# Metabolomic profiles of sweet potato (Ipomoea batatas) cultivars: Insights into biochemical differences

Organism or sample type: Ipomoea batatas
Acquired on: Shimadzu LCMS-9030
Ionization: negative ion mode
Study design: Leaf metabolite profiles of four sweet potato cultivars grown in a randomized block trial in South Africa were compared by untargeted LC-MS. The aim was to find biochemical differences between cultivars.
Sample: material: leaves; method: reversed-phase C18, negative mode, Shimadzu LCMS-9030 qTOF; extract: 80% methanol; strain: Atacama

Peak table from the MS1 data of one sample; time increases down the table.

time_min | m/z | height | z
3.21 | 356.0982 | 3.9e3 | 1
3.21 | 707.8079 | 3.7e3 | -
3.21 | 354.0333 | 1.7e3 | -
3.21 | 354.3260 | 1.6e3 | -
3.21 | 556.5926 | 1.5e3 | -
3.22 | 708.9922 | 3.0e3 | -
3.22 | 708.1137 | 2.1e3 | -
3.22 | 352.0772 | 1.4e3 | -
3.22 | 354.8127 | 1.2e3 | 3
3.22 | 709.9114 | 1.1e3 | -
3.22 | 709.0864 | 2.4e3 | 1
3.22 | 353.9229 | 1.9e3 | -
3.22 | 354.2319 | 1.8e3 | 3
3.22 | 708.5213 | 1.3e3 | -
3.22 | 385.0781 | 1.1e3 | -
3.22 | 707.9907 | 2.6e3 | -
3.22 | 353.4583 | 2.6e3 | -
3.22 | 354.4577 | 1.8e3 | -
3.22 | 354.4330 | 1.8e3 | 3
3.22 | 354.4105 | 1.6e3 | -
3.22 | 709.2744 | 1.6e3 | -
3.22 | 708.4592 | 1.5e3 | -
3.22 | 354.6598 | 1.4e3 | -
3.22 | 709.8717 | 1.1e3 | -
3.23 | 353.5255 | 3.7e3 | -
3.23 | 353.3901 | 3.2e3 | -
3.23 | 707.6470 | 2.6e3 | 2
3.23 | 354.3445 | 2.4e3 | -
3.23 | 353.8307 | 2.2e3 | -
3.23 | 354.6897 | 1.5e3 | -
3.23 | 709.1212 | 2.7e3 | -
3.23 | 353.6792 | 2.0e3 | -
3.23 | 707.5803 | 1.4e3 | -
3.23 | 355.2053 | 1.2e3 | 1
3.23 | 658.1572 | 2.2e3 | -
3.23 | 354.8398 | 1.1e3 | -
3.24 | 707.1145 | 2.7e3 | -
3.24 | 353.7661 | 2.5e3 | -
3.24 | 354.3895 | 1.7e3 | -
3.24 | 354.5137 | 1.5e3 | -
3.25 | 708.3953 | 2.2e3 | -
3.25 | 354.3019 | 1.9e3 | -
3.25 | 354.2085 | 2.0e3 | -
3.25 | 710.2776 | 1.1e3 | -
3.25 | 706.1730 | 2.9e3 | -
3.25 | 481.0009 | 1.5e3 | -
3.25 | 471.0249 | 1.1e3 | -
3.26 | 353.5985 | 2.8e3 | -
3.26 | 749.1558 | 4.0e3 | 1
3.26 | 708.3640 | 1.8e3 | -
3.26 | 353.3308 | 2.2e3 | -
3.26 | 709.3321 | 1.3e3 | -
3.26 | 747.1471 | 1.2e3 | -
3.27 | 443.0837 | 3.3e3 | -
3.27 | 379.5443 | 1.3e3 | -
3.27 | 353.3664 | 1.2e3 | -
3.27 | 671.1665 | 2.6e3 | -
3.27 | 708.9343 | 1.8e3 | -
3.28 | 708.9609 | 1.9e3 | -
3.28 | 498.0106 | 1.6e3 | -
3.28 | 351.0726 | 3.5e3 | -
3.28 | 707.0706 | 1.6e3 | -
3.28 | 557.0943 | 1.1e3 | -
3.28 | 353.4429 | 1.1e3 | -
3.29 | 453.0131 | 3.4e3 | -
3.29 | 741.1678 | 1.1e3 | -
3.29 | 465.0754 | 2.2e3 | -
3.29 | 353.7243 | 1.9e3 | -
3.29 | 708.0422 | 1.3e3 | -
3.29 | 651.1591 | 1.1e3 | -
3.30 | 454.0155 | 1.1e3 | -
3.30 | 549.1101 | 1.1e3 | -
3.30 | 707.6847 | 1.4e3 | -
3.30 | 707.9448 | 1.1e3 | -
3.31 | 383.0081 | 1.6e3 | -
3.31 | 437.0429 | 1.8e3 | -
3.31 | 865.2063 | 1.4e3 | -
3.31 | 444.0868 | 1.1e3 | -
3.31 | 707.3777 | 1.3e3 | -
3.33 | 467.1233 | 2.7e3 | 1
3.33 | 452.0056 | 2.6e3 | -
3.33 | 403.1613 | 1.6e3 | -
3.33 | 787.1961 | 2.3e3 | 1
3.34 | 353.0237 | 1.8e3 | -
3.34 | 611.1636 | 1.2e3 | -
3.34 | 407.0072 | 1.2e3 | -
3.34 | 547.1098 | 3.2e3 | 1
3.34 | 721.1998 | 1.5e3 | -
3.34 | 707.3663 | 1.4e3 | -
3.34 | 367.1041 | 2.7e3 | -
3.34 | 728.1590 | 2.4e3 | -
3.34 | 493.0999 | 1.2e3 | -
3.35 | 599.1993 | 3.4e3 | 1
3.35 | 443.0583 | 2.3e3 | -
3.35 | 503.1412 | 2.1e3 | 1
3.35 | 413.0453 | 1.5e3 | -
3.36 | 411.0470 | 2.7e3 | -
3.36 | 554.1185 | 1.0e3 | -
3.36 | 467.1602 | 4.3e3 | -
3.36 | 303.0544 | 2.1e3 | -
